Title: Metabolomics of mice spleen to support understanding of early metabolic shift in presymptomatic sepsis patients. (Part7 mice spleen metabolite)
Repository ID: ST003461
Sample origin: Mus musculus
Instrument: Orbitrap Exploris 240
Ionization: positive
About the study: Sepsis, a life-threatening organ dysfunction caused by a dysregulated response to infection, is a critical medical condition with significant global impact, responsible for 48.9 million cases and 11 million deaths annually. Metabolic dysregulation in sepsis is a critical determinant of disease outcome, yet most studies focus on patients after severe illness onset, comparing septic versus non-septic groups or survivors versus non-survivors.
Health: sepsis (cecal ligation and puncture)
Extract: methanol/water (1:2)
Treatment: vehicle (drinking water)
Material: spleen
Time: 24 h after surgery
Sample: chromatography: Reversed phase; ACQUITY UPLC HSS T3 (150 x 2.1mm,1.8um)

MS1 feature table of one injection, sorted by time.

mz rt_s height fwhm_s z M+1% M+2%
478.251 314 4.9e5 2 - - -
345.250 314 3.8e5 3 - - -
513.964 314 3.7e5 3 3 95 -
389.251 314 3.5e5 3 - - -
289.048 314 3.0e5 3 - - -
190.121 314 3.0e5 3 - - -
256.118 314 2.5e5 3 - - -
177.102 315 2.5e6 3 1 11 -
290.086 315 2.1e6 4 1 10 -
302.182 315 1.4e6 3 - - -
365.218 315 1.2e6 3 - - -
535.201 315 1.1e6 3 - - -
629.325 315 8.9e5 3 - - -
456.220 315 6.9e5 3 - - -
557.183 315 6.6e5 2 - - -
153.054 315 6.1e5 3 - - -
429.188 315 5.7e5 3 1 16 -
354.214 315 4.7e5 3 - - -
385.238 315 4.5e5 3 2 50 -
451.229 315 4.5e5 3 - - -
372.671 315 4.3e5 3 - - -
153.041 315 4.0e5 3 - - -
549.617 315 3.4e5 3 - - -
239.648 315 3.3e5 3 - - -
135.030 315 3.1e5 3 - - -
357.250 315 3.0e5 4 - - -
335.151 316 2.3e6 3 2 30 -
283.129 316 1.5e6 3 - - -
324.192 316 1.3e6 3 1 17 -
669.295 316 7.6e5 3 1 38 -
407.250 316 6.1e5 3 - - -
345.213 316 4.9e5 3 - - -
306.060 316 4.6e5 4 - - -
215.660 316 4.2e5 3 - - -
430.314 316 3.9e5 3 - - -
359.192 316 2.5e5 4 - - -
120.065 317 1.5e6 3 - - -
260.160 317 1.3e6 3 - - -
241.116 317 1.1e6 3 1 9 -
447.269 317 7.4e5 3 2 49 -
288.155 317 6.3e5 3 - - -
201.123 317 6.3e5 3 - - -
171.113 317 3.8e5 4 - - -
282.142 317 2.6e5 3 - - -
357.213 317 2.5e5 3 - - -
260.197 317 2.3e6 3 - - -
364.742 317 1.6e6 3 2 38 -
327.190 317 4.7e5 3 - - -
482.708 317 4.2e5 3 - - -
279.690 317 3.4e5 3 - - -
237.090 317 2.8e5 3 - - -
373.701 318 1.9e6 3 2 48 -
333.192 318 1.2e6 3 - - -
359.240 318 7.7e5 5 1 15 -
381.213 318 3.2e5 3 - - -
578.628 318 2.8e5 3 3 93 -
120.081 318 2.6e5 3 - - -
346.197 319 9.2e5 3 - - -
235.111 319 9.0e5 3 - - -
661.316 319 8.4e5 3 1 34 -
229.663 319 7.6e5 3 - - -
387.272 319 5.1e5 3 - - -
483.286 319 5.0e5 3 - - -
469.965 319 3.5e5 3 - - -
320.175 319 2.4e6 3 - - -
239.137 319 2.3e6 3 - - -
551.322 319 1.2e6 3 2 62 -
455.284 319 8.8e5 3 - - -
560.286 319 6.6e5 3 2 47 -
723.628 319 5.7e5 4 - - -
361.245 319 4.2e5 3 - - -
317.079 319 4.2e5 3 - - -
218.152 319 4.1e5 3 - - -
367.884 319 4.0e5 3 - - -
199.144 319 3.8e5 3 - - -
488.283 319 3.1e5 4 - - -
255.111 319 2.9e5 3 - - -
402.246 319 2.8e5 4 - - -
724.030 320 9.5e5 3 - - -
192.138 320 8.9e5 5 1 12 -
375.239 320 8.6e5 3 - - -
723.829 320 7.5e5 4 - - -
302.196 320 5.1e5 3 - - -
724.231 320 4.9e5 4 - - -
274.140 320 4.2e5 3 - - -
724.431 320 3.7e5 3 - - -
749.435 320 3.6e5 5 - - -
749.835 320 3.1e5 3 - - -
603.526 320 3.0e5 3 - - -
317.218 320 2.6e5 3 - - -
904.784 320 2.6e5 3 - - -
359.229 320 1.7e6 3 - - -
375.188 320 1.4e6 3 - - -
116.071 320 1.1e6 4 - - -
297.108 320 8.1e5 3 - - -
388.256 320 8.1e5 3 - - -
539.326 320 6.8e5 3 3 89 -
347.192 320 6.6e5 2 - - -
501.267 320 6.4e5 3 - - -
430.277 320 6.0e5 3 1 26 -
153.041 320 5.7e5 3 - - -
518.265 320 5.6e5 4 - - -
397.219 320 5.6e5 3 - - -
749.634 320 4.7e5 4 - - -
193.131 320 4.6e5 3 - - -
588.312 320 4.3e5 3 - - -
397.170 320 4.3e5 3 - - -
543.998 320 3.3e5 3 - - -
403.253 320 3.3e5 3 - - -
385.256 320 3.3e5 4 - - -
417.198 320 3.3e5 2 - - -
317.182 320 3.0e5 5 - - -
389.203 320 3.0e5 3 - - -
369.174 320 2.8e5 3 - - -
594.851 320 2.7e5 3 2 115 -
363.753 321 1.6e6 3 2 45 -
292.169 321 1.0e6 3 - - -
235.658 321 8.6e5 3 - - -
776.461 321 7.5e5 3 2 82 -
311.124 321 7.1e5 3 - - -
293.113 321 6.0e5 3 - - -
373.256 321 5.7e5 3 - - -
130.086 321 5.6e5 3 - - -
389.251 321 5.4e5 3 - - -
391.182 321 5.2e5 3 - - -
470.309 321 4.8e5 2 - - -
572.324 321 4.6e5 3 3 96 -
350.219 321 4.3e5 3 - - -
434.730 321 3.8e5 3 2 45 -
368.073 321 2.7e5 3 - - -
267.643 322 2.5e6 3 2 29 -
534.278 322 1.7e6 3 1 29 -
316.127 322 1.4e6 3 - - -
279.134 322 1.3e6 3 - - -
294.689 322 9.5e5 3 - - -
782.416 322 8.3e5 3 - - -
373.281 322 5.5e5 3 - - -
594.685 322 4.6e5 3 3 118 -
377.714 322 3.6e5 3 - - -
556.260 322 3.5e5 4 - - -
429.495 322 3.4e5 3 - - -
291.119 322 2.9e5 3 - - -
375.260 322 2.7e5 3 - - -
520.772 322 2.0e6 3 2 53 -
499.239 322 1.3e6 3 1 26 -
290.171 322 6.7e5 3 - - -
565.761 322 6.4e5 3 2 51 -
531.176 322 6.3e5 3 - - -
584.800 322 5.4e5 5 2 62 -
275.125 322 4.7e5 3 - - -
266.092 322 4.7e5 3 - - -
363.689 322 3.3e5 3 - - -
389.238 322 2.8e5 3 - - -
567.153 322 2.7e5 3 - - -
90.055 322 2.6e5 3 - - -
411.187 322 2.5e5 3 - - -
203.139 322 2.4e5 4 - - -
442.277 323 9.0e5 3 - - -
338.202 323 3.7e5 3 - - -
733.828 323 3.1e5 3 - - -
354.214 323 2.6e5 2 - - -
490.786 324 1.1e6 3 2 51 -
366.214 324 9.5e5 3 - - -
517.262 324 6.2e5 2 - - -
524.767 324 5.4e5 3 - - -
348.177 324 3.0e5 4 - - -
459.256 324 2.9e5 2 - - -
271.182 324 2.6e5 5 - - -
411.224 324 2.0e6 3 2 47 -
359.265 324 1.3e6 3 - - -
584.297 324 6.5e5 3 - - -
455.262 324 4.8e5 3 2 49 -
375.235 324 4.4e5 3 - - -
683.876 324 4.0e5 3 2 69 -
388.220 324 2.6e5 3 - - -
278.117 325 1.4e6 3 - - -
485.359 325 1.0e6 3 1 29 -
336.711 325 4.0e5 3 - - -
483.744 325 3.2e5 3 - - -
599.328 325 3.0e5 3 - - -
407.229 325 2.9e5 5 - - -
282.142 326 1.5e6 3 - - -
345.250 326 1.3e6 3 1 19 -
144.066 326 4.8e5 3 - - -
161.092 326 4.1e5 3 - - -
343.198 326 3.9e5 3 - - -
326.146 326 3.4e5 3 - - -
706.824 326 2.7e5 3 - - -
420.714 326 2.6e5 3 - - -
81.033 326 2.5e5 3 - - -
298.115 326 1.6e6 3 - - -
225.087 326 7.6e5 3 - - -
546.987 326 6.5e5 3 3 95 -
820.231 326 6.0e5 3 2 63 -
337.080 326 5.8e5 3 - - -
656.387 326 5.6e5 3 - - -
393.250 326 4.7e5 3 - - -
235.111 326 4.6e5 3 - - -
349.659 326 4.1e5 3 - - -
706.423 326 4.1e5 3 - - -
